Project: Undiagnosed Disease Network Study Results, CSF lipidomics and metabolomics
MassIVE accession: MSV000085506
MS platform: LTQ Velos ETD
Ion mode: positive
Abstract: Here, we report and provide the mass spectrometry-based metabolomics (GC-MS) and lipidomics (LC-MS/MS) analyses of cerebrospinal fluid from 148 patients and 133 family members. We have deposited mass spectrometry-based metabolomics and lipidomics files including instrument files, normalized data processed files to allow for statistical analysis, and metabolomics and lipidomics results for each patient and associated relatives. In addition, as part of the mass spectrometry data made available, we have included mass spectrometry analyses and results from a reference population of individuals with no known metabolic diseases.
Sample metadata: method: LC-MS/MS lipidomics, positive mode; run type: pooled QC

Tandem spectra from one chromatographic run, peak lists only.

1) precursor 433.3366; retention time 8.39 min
162.111,0.10
163.117,0.42
164.121,0.22
191.112,0.05
204.100,0.05
205.105,0.61
206.111,1.00
207.116,0.40
223.138,0.27
224.143,0.32
373.314,0.09
374.320,0.18
416.335,0.04

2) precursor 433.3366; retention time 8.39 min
205.101,0.14
206.093,0.22
207.115,0.10
223.130,0.77
224.125,1.00
373.382,0.11
374.305,0.20
401.300,0.42
402.311,0.97
415.354,0.21
416.365,0.25

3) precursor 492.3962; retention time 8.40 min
285.252,0.14
307.259,0.16
337.087,0.14
343.262,0.12
381.278,0.16
405.289,0.20
411.229,0.18
419.454,0.13
433.228,0.81
434.425,0.72
435.332,0.74
436.952,0.16
448.397,0.21
457.354,0.22
458.247,0.14
475.288,1.00
476.280,0.15
484.560,0.20

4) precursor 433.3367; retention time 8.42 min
133.108,0.08
136.106,0.04
162.111,0.18
163.094,0.04
163.117,0.62
164.101,0.04
190.106,0.04
191.112,0.08
204.099,0.06
205.105,1.00
206.112,0.98
223.138,0.60
372.310,0.06
373.316,0.22

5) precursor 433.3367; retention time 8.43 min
133.092,0.04
205.096,0.13
206.125,0.11
223.145,1.00
372.340,0.05
373.325,0.13
400.337,0.19
401.316,0.60
414.372,0.10
415.440,0.24

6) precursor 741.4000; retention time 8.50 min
170.056,0.14
219.175,0.51
220.178,0.25
303.167,0.15
304.170,0.06
369.184,0.13
521.334,0.26
522.337,0.53
523.339,0.10
627.285,0.31
659.282,0.04
683.349,1.00

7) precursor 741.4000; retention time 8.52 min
219.142,0.06
220.153,0.04
521.328,0.12
522.327,0.24
523.364,0.06
683.321,1.00
723.480,0.06

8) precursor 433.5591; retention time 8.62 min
114.091,0.06
133.082,1.00
223.168,0.17
400.316,0.04
401.306,0.09
415.507,0.22

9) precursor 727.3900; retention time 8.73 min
369.240,0.08
383.262,0.07
435.311,0.09
539.361,0.08
573.535,0.08
597.408,0.13
640.553,0.11
642.930,0.07
653.361,0.07
654.898,0.08
667.443,0.22
668.827,0.18
669.507,1.00
670.377,0.16
671.899,0.10
684.268,0.07
708.777,0.10
709.643,0.34

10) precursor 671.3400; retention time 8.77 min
181.026,0.27
197.058,0.13
283.110,0.12
313.121,0.26
314.124,0.26
363.173,0.23
369.184,0.73
370.187,0.99
371.189,0.39
419.235,0.14
557.208,0.15
558.211,0.57
559.214,0.40
575.350,0.10
613.269,0.11
614.274,1.00
615.276,0.87
671.339,0.50

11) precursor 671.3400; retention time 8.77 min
369.184,0.04
370.225,0.06
558.241,0.05
575.377,0.14
593.361,0.28
613.516,0.17
614.361,1.00
615.247,0.66
621.329,0.07
639.343,0.15
653.384,0.07

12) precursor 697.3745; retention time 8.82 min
397.211,0.07
398.304,0.13
567.383,0.09
569.126,0.06
581.456,0.05
621.567,0.04
637.609,0.37
639.335,1.00
641.290,0.25
653.453,0.04
655.437,0.15
679.654,0.22
680.575,0.21

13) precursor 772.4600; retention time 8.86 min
90.948,0.38
102.128,1.00
173.820,0.37
180.085,0.39
203.247,0.35
278.861,0.43
298.349,0.40
346.888,0.37
388.895,0.45
408.836,0.42
461.371,0.43
565.503,0.40
617.169,0.39
636.665,0.46
687.307,0.42

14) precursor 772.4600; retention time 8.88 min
516.169,0.17
554.296,0.33
669.462,0.17
671.498,0.17
687.274,0.86
691.472,0.16
709.335,0.22
712.230,0.57
713.370,0.26
714.445,0.55
715.434,0.26
727.380,0.19
728.555,0.26
729.528,0.19
736.448,0.19
737.378,0.33
754.140,0.45
755.397,1.00

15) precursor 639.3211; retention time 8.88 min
165.031,0.12
301.212,0.07
307.110,0.22
363.173,0.70
419.235,0.09
471.134,0.16
527.196,1.00
583.255,0.53
639.322,0.09

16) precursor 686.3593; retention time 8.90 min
128.954,0.22
133.086,0.84
139.862,0.13
150.963,0.10
219.174,0.19
229.941,0.11
255.231,0.26
258.283,0.12
325.121,0.13
341.729,0.14
438.214,0.13
459.410,0.14
496.281,1.00
553.186,0.11
572.564,0.11
626.358,0.14
668.441,0.19
673.553,0.13

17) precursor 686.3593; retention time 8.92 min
431.072,0.05
459.405,0.06
601.155,0.06
626.393,0.06
627.500,0.06
628.478,0.04
668.506,0.14
669.528,1.00

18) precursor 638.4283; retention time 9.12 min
165.032,0.14
241.063,0.06
297.126,0.08
298.129,0.06
353.189,0.53
354.192,0.64
525.220,0.08
526.224,0.23
581.283,0.17
582.287,1.00

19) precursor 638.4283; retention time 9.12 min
353.198,0.05
354.181,0.06
526.203,0.04
581.306,0.14
582.265,1.00

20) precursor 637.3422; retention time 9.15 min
165.032,0.15
241.063,0.08
297.126,0.12
353.189,1.00
525.159,0.04
525.223,0.24
581.284,0.96
637.344,0.98

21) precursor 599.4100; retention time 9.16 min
219.175,0.85
220.178,1.00
221.181,0.35
543.188,0.05

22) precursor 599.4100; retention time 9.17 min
219.178,0.94
220.147,1.00
221.139,0.39
525.412,0.05
526.271,0.06
580.664,0.05
581.462,0.20
582.312,0.39

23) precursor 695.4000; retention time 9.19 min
353.189,0.06
581.280,0.18
637.343,1.00
695.396,0.43

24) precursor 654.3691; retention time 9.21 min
596.441,0.05
598.465,0.08
636.385,0.06
637.391,1.00

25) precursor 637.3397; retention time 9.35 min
165.032,0.08
297.126,0.06
337.025,0.14
353.188,0.34
393.087,0.30
469.118,0.07
525.180,0.47
581.240,1.00

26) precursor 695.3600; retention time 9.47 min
184.198,0.50
439.214,0.20
467.394,0.33
468.339,0.15
479.460,0.22
507.431,0.20
591.239,0.16
607.259,0.21
610.172,0.33
621.426,0.37
634.737,0.18
635.556,0.68
637.465,0.82
639.391,0.33
651.230,0.34
652.976,0.17
663.583,0.20
677.529,1.00

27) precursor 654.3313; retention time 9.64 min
99.026,0.04
329.098,0.10
330.101,0.08
409.065,0.09
410.068,0.09
541.160,0.14
542.162,0.47
597.221,0.14
598.224,1.00
637.305,0.18

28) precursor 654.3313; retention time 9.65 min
369.149,0.08
370.189,0.09
542.181,0.06
597.237,0.12
598.229,0.67
637.328,1.00

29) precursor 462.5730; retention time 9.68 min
143.098,0.42
145.090,1.00
146.025,0.05

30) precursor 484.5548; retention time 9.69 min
419.669,0.29
424.251,0.28
466.256,0.46
467.413,1.00
